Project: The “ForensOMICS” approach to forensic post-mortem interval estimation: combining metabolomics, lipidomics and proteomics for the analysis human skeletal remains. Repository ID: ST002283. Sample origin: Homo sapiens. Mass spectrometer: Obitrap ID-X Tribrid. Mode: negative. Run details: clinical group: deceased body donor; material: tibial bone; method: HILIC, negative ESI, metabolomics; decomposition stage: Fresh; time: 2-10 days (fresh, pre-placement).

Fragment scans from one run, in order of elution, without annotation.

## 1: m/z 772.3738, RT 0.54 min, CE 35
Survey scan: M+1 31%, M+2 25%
|Peak m/z|height|
|:---|:---|
|253.0857|75|
|199.0072|85|
|180.1293|91|
|158.9742|100|
|151.1216|68|
|115.9199|61|
|99.0725|42|
|93.0275|43|
|89.9621|41|

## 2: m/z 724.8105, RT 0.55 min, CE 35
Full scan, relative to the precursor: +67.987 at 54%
|Peak m/z|height|
|:---|:---|
|664.4802|40|
|464.8924|42|
|452.8669|40|
|423.3411|35|
|384.8742|46|
|341.9472|36|
|316.8875|62|
|266.8582|38|
|248.9000|100|
|123.9194|49|
|112.9855|34|

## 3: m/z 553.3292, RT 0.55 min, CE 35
|Peak m/z|height|
|:---|:---|
|483.1078|64|
|395.7150|63|
|387.6594|73|
|158.9745|100|
|148.8951|62|
|100.9331|81|
|79.0487|58|

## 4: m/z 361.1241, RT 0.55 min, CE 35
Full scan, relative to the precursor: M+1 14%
|Peak m/z|height|
|:---|:---|
|356.9417|7|
|192.8124|6|
|144.0226|6|
|65.0312|7|
|61.9879|100|

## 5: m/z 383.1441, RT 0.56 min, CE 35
|Peak m/z|height|
|:---|:---|
|347.2474|69|
|178.8968|100|
|165.0718|62|
|136.9036|62|
|84.0087|86|

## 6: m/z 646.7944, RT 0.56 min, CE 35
|Peak m/z|height|
|:---|:---|
|567.0044|67|
|357.3351|73|
|306.8570|78|
|238.8707|100|
|185.9018|66|
|184.1463|69|
|171.0616|64|
|151.1518|74|

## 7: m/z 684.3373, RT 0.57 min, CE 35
|Peak m/z|height|
|:---|:---|
|516.4073|45|
|469.4578|37|
|283.8504|36|
|268.1872|34|
|157.1605|36|
|149.8282|32|
|112.9848|100|
|100.8523|37|
|88.0208|33|
|82.0691|43|

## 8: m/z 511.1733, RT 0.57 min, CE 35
|Peak m/z|height|
|:---|:---|
|465.1686|69|
|449.4253|19|
|334.9722|21|
|333.0720|100|
|258.9694|18|
|258.9322|22|
|238.8705|30|
|218.7926|18|
|102.9563|77|

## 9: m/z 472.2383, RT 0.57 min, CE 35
|Peak m/z|height|
|:---|:---|
|294.7623|90|
|263.8567|90|
|223.0888|80|
|192.2348|82|
|177.9680|87|
|146.9004|74|
|105.8575|81|
|86.0325|83|
|73.9191|100|

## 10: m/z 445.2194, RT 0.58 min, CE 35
|Peak m/z|height|
|:---|:---|
|423.8937|5|
|368.1855|6|
|298.0062|5|
|287.1509|5|
|177.8575|4|
|148.9391|4|
|138.1629|4|
|112.9850|100|
|68.9952|34|

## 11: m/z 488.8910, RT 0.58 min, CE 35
|Peak m/z|height|
|:---|:---|
|404.0607|83|
|288.2466|87|
|237.0316|77|
|148.9562|100|
|112.9849|87|
|108.8709|69|
|73.9469|73|

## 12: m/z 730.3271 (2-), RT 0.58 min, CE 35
|Peak m/z|height|
|:---|:---|
|1083.0203|22|
|684.4312|63|
|594.3773|34|
|552.3340|64|
|462.2831|49|
|368.7699|21|
|326.3551|20|
|264.0334|22|
|255.6912|22|
|178.8779|17|
|176.7448|19|
|173.4121|41|
|173.4026|100|
|173.1818|18|
|172.7056|20|
|158.9745|37|
|147.3363|24|
|147.3267|32|
|147.3185|64|
|147.3079|68|
|147.2988|22|
|147.2900|29|

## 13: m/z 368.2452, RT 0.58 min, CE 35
|Peak m/z|height|
|:---|:---|
|324.0917|100|
|296.0974|48|
|268.0646|19|
|248.9232|17|
|224.0759|63|
|199.0444|29|
|182.9200|18|
|124.0199|22|

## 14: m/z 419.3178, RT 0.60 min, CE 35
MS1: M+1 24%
|Peak m/z|height|
|:---|:---|
|357.2825|32|
|148.9561|52|
|137.0885|25|
|131.0150|22|
|123.9658|21|
|89.0238|100|

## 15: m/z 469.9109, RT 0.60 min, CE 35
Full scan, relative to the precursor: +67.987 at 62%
|Peak m/z|height|
|:---|:---|
|389.1346|49|
|351.1187|55|
|344.9307|54|
|200.0237|57|
|161.0293|57|
|153.8177|58|
|129.9751|100|
|123.9911|52|
|123.9841|59|

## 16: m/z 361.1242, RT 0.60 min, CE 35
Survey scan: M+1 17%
|Peak m/z|height|
|:---|:---|
|223.3865|6|
|173.4063|46|
|170.5515|5|
|138.4460|5|
|131.1600|5|
|114.6487|5|
|113.9826|5|
|70.7436|5|
|65.7652|5|
|61.9878|100|

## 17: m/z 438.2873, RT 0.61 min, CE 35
|Peak m/z|height|
|:---|:---|
|423.9881|100|
|137.9296|86|
|88.9913|96|
|85.9635|89|
|76.9159|80|

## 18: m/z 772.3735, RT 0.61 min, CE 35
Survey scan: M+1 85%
|Peak m/z|height|
|:---|:---|
|594.3839|78|
|486.2403|51|
|263.1284|54|
|243.0157|49|
|158.9747|92|
|143.9921|41|
|121.9601|36|
|115.9207|36|
|110.0352|28|
|100.9329|100|

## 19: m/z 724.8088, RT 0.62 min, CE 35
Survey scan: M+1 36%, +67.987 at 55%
|Peak m/z|height|
|:---|:---|
|462.4662|36|
|452.8640|48|
|316.9475|64|
|316.8870|54|
|277.2603|38|
|248.9000|100|
|227.8418|35|
|218.8929|38|
|126.8481|34|
|123.9360|38|
|122.0115|33|
|112.9855|53|

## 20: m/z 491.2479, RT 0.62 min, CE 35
|Peak m/z|height|
|:---|:---|
|448.8530|8|
|445.3541|12|
|380.9933|8|
|379.1334|9|
|351.0836|7|
|347.1904|8|
|331.2666|9|
|330.9438|9|
|181.0372|9|
|169.0618|9|
|158.9746|67|
|135.1058|8|
|118.9767|8|
|115.9201|43|
|100.9330|100|
|80.0210|8|

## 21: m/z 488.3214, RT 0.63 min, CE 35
|Peak m/z|height|
|:---|:---|
|437.1771|86|
|426.6586|75|
|345.7617|69|
|204.0103|68|
|202.8252|76|
|180.9510|83|
|173.8127|82|
|106.0619|74|
|86.9564|72|
|84.0085|100|

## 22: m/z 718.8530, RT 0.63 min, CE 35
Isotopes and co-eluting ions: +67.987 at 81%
|Peak m/z|height|
|:---|:---|
|310.8705|100|
|257.9834|47|
|256.7400|50|
|244.9189|47|
|242.9446|64|
|180.1678|46|
|176.1153|45|
|174.9556|90|

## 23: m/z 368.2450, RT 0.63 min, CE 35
|Peak m/z|height|
|:---|:---|
|324.0919|100|
|323.3690|19|
|296.0975|51|
|280.9719|19|
|264.0348|28|
|224.0761|53|
|199.0444|29|
|197.0293|20|
|183.0491|18|
|76.0197|18|

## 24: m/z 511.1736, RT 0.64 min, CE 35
|Peak m/z|height|
|:---|:---|
|465.1685|100|
|379.8811|29|
|374.9189|27|
|333.0719|87|
|315.0617|37|
|306.8588|27|
|118.8505|24|
|102.9562|79|
|84.9785|25|

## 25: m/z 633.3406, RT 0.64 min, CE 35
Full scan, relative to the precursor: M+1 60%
|Peak m/z|height|
|:---|:---|
|248.9459|82|
|242.1397|86|
|115.0221|81|
|93.9686|100|

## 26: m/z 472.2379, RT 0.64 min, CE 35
|Peak m/z|height|
|:---|:---|
|268.2730|10|
|196.4149|13|
|173.4126|22|
|173.4035|100|
|168.6506|10|
|147.5400|11|
|146.5710|11|
|139.3971|10|
|134.7997|11|
|126.9949|10|
|120.3570|10|
|101.7663|10|
|82.8608|9|
|76.3273|11|
|68.3211|10|

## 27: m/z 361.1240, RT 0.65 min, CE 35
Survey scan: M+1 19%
|Peak m/z|height|
|:---|:---|
|203.0048|5|
|164.2070|5|
|140.8174|5|
|140.0651|5|
|119.8502|5|
|117.9637|5|
|86.0818|6|
|61.9879|100|

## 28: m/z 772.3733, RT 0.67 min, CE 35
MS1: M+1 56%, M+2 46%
|Peak m/z|height|
|:---|:---|
|648.2510|44|
|593.2136|43|
|507.3237|48|
|445.4497|52|
|443.4526|44|
|418.1958|44|
|340.3586|47|
|219.0616|34|
|158.9744|100|
|145.0585|31|
|100.9329|56|
|97.8816|24|

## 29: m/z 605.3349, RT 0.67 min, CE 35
|Peak m/z|height|
|:---|:---|
|539.8027|22|
|440.2519|22|
|413.2641|21|
|306.7397|18|
|263.7723|20|
|158.9746|100|
|128.0535|19|
|115.9203|42|
|100.9330|83|

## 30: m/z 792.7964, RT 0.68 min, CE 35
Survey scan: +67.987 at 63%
|Peak m/z|height|
|:---|:---|
|664.0327|99|
|489.2062|100|
|478.9508|92|
|359.6752|73|
|302.1334|74|
|211.0392|66|
|204.7793|93|
|169.1095|64|
|161.1247|57|
|159.0282|55|

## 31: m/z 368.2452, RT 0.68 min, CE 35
|Peak m/z|height|
|:---|:---|
|355.4250|15|
|324.0919|100|
|296.0968|28|
|224.0762|42|
|199.0446|20|
|190.9886|14|

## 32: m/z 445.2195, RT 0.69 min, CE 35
|Peak m/z|height|
|:---|:---|
|236.4498|5|
|173.4107|22|
|173.4015|14|
|172.5853|5|
|148.3749|5|
|147.3417|7|
|147.3329|8|
|147.3239|9|
|147.3144|22|
|147.3054|13|
|147.2957|9|
|147.2866|6|
|112.9850|100|
|107.7004|5|
|106.3220|5|
|104.9532|7|
|88.4016|4|
|88.3148|5|
|68.9952|35|

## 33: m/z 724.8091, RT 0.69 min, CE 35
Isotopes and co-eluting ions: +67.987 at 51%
|Peak m/z|height|
|:---|:---|
|650.9622|48|
|548.7134|45|
|452.8638|52|
|432.9358|44|
|402.0750|47|
|326.8052|47|
|316.8877|100|
|248.9005|71|
|233.1850|47|
|174.0764|43|
|173.8360|46|
|137.1471|44|
|126.9801|41|
|123.9778|57|

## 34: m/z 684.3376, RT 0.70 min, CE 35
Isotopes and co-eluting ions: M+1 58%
|Peak m/z|height|
|:---|:---|
|672.1502|34|
|634.7880|27|
|605.7698|29|
|506.3217|44|
|311.7586|26|
|306.9873|27|
|306.0629|27|
|241.7381|28|
|211.0162|29|
|123.9268|34|
|112.9849|100|

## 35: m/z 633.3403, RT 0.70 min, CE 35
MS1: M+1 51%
|Peak m/z|height|
|:---|:---|
|595.9149|88|
|552.5070|77|
|535.8979|80|
|484.9642|100|
|249.0096|86|
|238.7468|88|
|146.0116|74|
|144.8416|96|

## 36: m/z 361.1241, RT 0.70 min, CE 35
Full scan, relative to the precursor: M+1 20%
|Peak m/z|height|
|:---|:---|
|152.8613|5|
|117.8563|6|
|101.1278|6|
|61.9879|100|

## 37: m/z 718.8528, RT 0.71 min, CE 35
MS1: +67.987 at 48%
|Peak m/z|height|
|:---|:---|
|547.1016|49|
|378.9172|58|
|368.3332|50|
|362.9535|44|
|326.9254|44|
|281.0084|49|
|242.9435|69|
|189.8698|47|
|174.9560|100|
|165.8854|48|
|111.9914|38|
|88.1167|42|

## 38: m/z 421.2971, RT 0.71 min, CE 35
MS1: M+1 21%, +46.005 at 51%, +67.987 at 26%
|Peak m/z|height|
|:---|:---|
|415.6754|22|
|401.4277|22|
|375.2725|20|
|216.9432|23|
|152.0285|20|
|97.8967|20|
|89.0239|100|

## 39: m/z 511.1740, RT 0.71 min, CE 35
|Peak m/z|height|
|:---|:---|
|471.8336|40|
|465.1688|100|
|378.3262|37|
|374.8464|33|
|333.0714|85|
|306.9168|40|
|259.2534|31|
|139.1693|33|
|112.9848|38|
|102.9564|72|

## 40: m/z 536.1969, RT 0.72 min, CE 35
|Peak m/z|height|
|:---|:---|
|396.9058|43|
|358.0958|100|
|349.8640|43|
|330.0949|40|
|326.1747|39|
|225.9991|42|
|212.8331|38|
|160.1115|50|
|109.9318|41|

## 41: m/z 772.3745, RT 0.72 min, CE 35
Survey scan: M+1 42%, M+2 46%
|Peak m/z|height|
|:---|:---|
|620.5534|88|
|613.7302|77|
|594.3805|87|
|429.7690|76|
|386.1913|84|
|357.0261|84|
|158.9749|79|
|122.0704|52|
|121.1381|54|
|115.9202|79|
|115.1028|47|
|112.9848|72|
|100.9329|100|

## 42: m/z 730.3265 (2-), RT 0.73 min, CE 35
|Peak m/z|height|
|:---|:---|
|1447.7610|22|
|684.4325|59|
|594.3816|34|
|552.3340|67|
|462.2853|37|
|434.9682|18|
|430.6982|19|
|263.3670|16|
|173.4120|36|
|173.4028|100|
|158.9746|34|
|158.1789|13|
|151.8175|17|
|147.3387|17|
|147.3304|29|
|147.3223|33|
|147.3114|64|
|147.3026|28|
|147.2944|24|
|147.2497|14|
|144.6453|14|
|136.1942|13|

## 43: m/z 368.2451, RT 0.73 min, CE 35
|Peak m/z|height|
|:---|:---|
|356.2364|16|
|324.0917|100|
|296.0974|58|
|274.9918|16|
|252.1094|17|
|224.0759|60|
|199.0444|21|
|142.0045|17|

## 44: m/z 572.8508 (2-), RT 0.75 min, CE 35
|Peak m/z|height|
|:---|:---|
|869.2835|15|
|526.3367|20|
|359.1333|13|
|296.2085|16|
|212.8961|13|
|174.9555|14|
|173.4061|100|
|164.9263|17|
|147.3309|19|
|147.3213|22|
|147.3124|56|
|147.3022|23|
|147.2937|18|
|147.2853|11|
|133.3600|9|
|118.3918|10|

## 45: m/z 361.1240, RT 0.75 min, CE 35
|Peak m/z|height|
|:---|:---|
|266.1920|6|
|167.0950|6|
|112.8542|6|
|61.9879|100|

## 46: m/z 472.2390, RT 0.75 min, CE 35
|Peak m/z|height|
|:---|:---|
|212.8276|87|
|198.1430|100|
|185.1608|71|
|167.1205|72|
|128.9292|87|
|78.8975|72|

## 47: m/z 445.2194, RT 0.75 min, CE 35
|Peak m/z|height|
|:---|:---|
|219.1858|6|
|174.9482|5|
|112.9849|100|
|68.9952|50|

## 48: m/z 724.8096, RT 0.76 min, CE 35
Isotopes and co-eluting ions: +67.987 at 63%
|Peak m/z|height|
|:---|:---|
|423.8802|37|
|384.8753|100|
|346.1308|42|
|315.2085|41|
|258.0637|36|
|248.8999|83|
|193.9326|34|
|124.0259|46|
|85.1131|31|

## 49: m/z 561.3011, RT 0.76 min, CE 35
|Peak m/z|height|
|:---|:---|
|441.0671|69|
|357.9576|76|
|277.7104|74|
|253.9491|77|
|131.9225|69|
|112.9849|100|
|104.0983|69|

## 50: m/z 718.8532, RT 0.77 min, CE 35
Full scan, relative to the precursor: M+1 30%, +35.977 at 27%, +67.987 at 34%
|Peak m/z|height|
|:---|:---|
|672.3627|72|
|431.1351|66|
|407.0422|64|
|310.8708|62|
|242.9446|63|
|203.0787|69|
|174.9559|100|

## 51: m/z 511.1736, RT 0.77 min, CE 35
|Peak m/z|height|
|:---|:---|
|465.1685|91|
|333.0719|100|
|315.0632|26|
|312.0670|23|
|294.2120|26|
|268.7684|29|
|260.8809|35|
|238.9311|26|
|184.0771|26|
|180.1632|24|
|102.9563|62|
|73.0733|26|

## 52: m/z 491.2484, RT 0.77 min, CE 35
|Peak m/z|height|
|:---|:---|
|215.0443|10|
|178.9479|11|
|158.9746|80|
|122.9193|12|
|115.9200|53|
|100.9330|100|
|89.9785|10|

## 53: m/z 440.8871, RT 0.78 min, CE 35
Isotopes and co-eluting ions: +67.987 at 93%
|Peak m/z|height|
|:---|:---|
|423.7735|21|
|304.9127|100|
|174.9551|76|
|155.8999|22|
|146.9605|47|
|72.0766|21|

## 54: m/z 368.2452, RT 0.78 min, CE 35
|Peak m/z|height|
|:---|:---|
|366.2499|15|
|342.0627|16|
|330.9460|13|
|324.0916|100|
|308.1839|15|
|296.0965|51|
|270.2344|14|
|269.2865|17|
|268.0658|22|
|224.0758|59|
|202.9069|15|
|199.0444|19|
|89.9689|13|
|78.0350|16|

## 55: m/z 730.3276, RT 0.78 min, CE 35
|Peak m/z|height|
|:---|:---|
|684.4348|95|
|597.1896|49|
|552.3371|81|
|462.2867|95|
|441.8385|46|
|302.1570|52|
|296.9545|50|
|246.0171|44|
|193.8751|51|
|158.9754|100|
|124.0098|51|
|115.9206|75|
|100.9335|77|

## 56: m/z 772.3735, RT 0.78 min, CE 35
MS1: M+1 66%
|Peak m/z|height|
|:---|:---|
|726.4816|94|
|615.7855|70|
|594.3790|77|
|521.6671|72|
|506.9174|67|
|331.1420|66|
|164.8681|56|
|158.9744|100|
|142.0703|51|
|131.9598|61|
|123.9992|52|
|121.8717|41|
|120.9951|41|
|118.9376|42|
|117.9774|44|
|115.9198|59|
|100.9329|89|
|94.9744|34|

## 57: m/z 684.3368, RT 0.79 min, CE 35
|Peak m/z|height|
|:---|:---|
|655.3867|55|
|427.1473|73|
|390.3546|68|
|351.1596|59|
|182.2058|61|
|112.9850|100|

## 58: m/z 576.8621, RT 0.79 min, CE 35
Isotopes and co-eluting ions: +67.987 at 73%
|Peak m/z|height|
|:---|:---|
|461.0044|30|
|426.9064|30|
|372.4547|25|
|341.1211|25|
|304.9124|100|
|282.1084|27|
|269.2276|26|
|261.7326|25|
|238.1574|25|
|183.8168|24|
|174.9552|60|
|110.0150|22|
|98.1035|25|

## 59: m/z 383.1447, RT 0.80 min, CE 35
|Peak m/z|height|
|:---|:---|
|353.8268|9|
|350.2362|9|
|226.6741|9|
|213.7397|9|
|173.4056|100|
|130.2007|10|
|103.7335|10|
|97.7616|9|
|87.4222|8|
|85.5100|9|
|75.7750|9|

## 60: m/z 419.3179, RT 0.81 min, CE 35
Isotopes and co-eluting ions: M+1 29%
|Peak m/z|height|
|:---|:---|
|375.2711|24|
|357.2816|44|
|346.8209|19|
|303.8065|22|
|230.8734|20|
|214.0441|18|
|148.9558|33|
|125.8330|18|
|93.9838|18|
|89.0238|100|
|82.9888|18|

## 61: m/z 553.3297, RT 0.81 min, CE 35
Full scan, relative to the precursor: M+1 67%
|Peak m/z|height|
|:---|:---|
|262.2523|54|
|248.8641|51|
|158.9746|100|
|155.1618|44|
|121.1598|41|
|100.9328|57|
|89.0885|51|

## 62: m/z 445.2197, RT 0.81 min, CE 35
|Peak m/z|height|
|:---|:---|
|441.0748|5|
|211.1215|5|
|175.1371|5|
|145.8374|5|
|112.9849|100|
|104.9535|5|
|95.1076|5|
|68.9952|34|

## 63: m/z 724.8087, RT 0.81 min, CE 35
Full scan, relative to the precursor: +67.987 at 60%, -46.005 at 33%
|Peak m/z|height|
|:---|:---|
|525.1833|38|
|520.8470|44|
|452.8636|52|
|425.5077|39|
|316.8875|50|
|313.3236|37|
|290.0354|33|
|248.9003|100|
|151.0140|33|
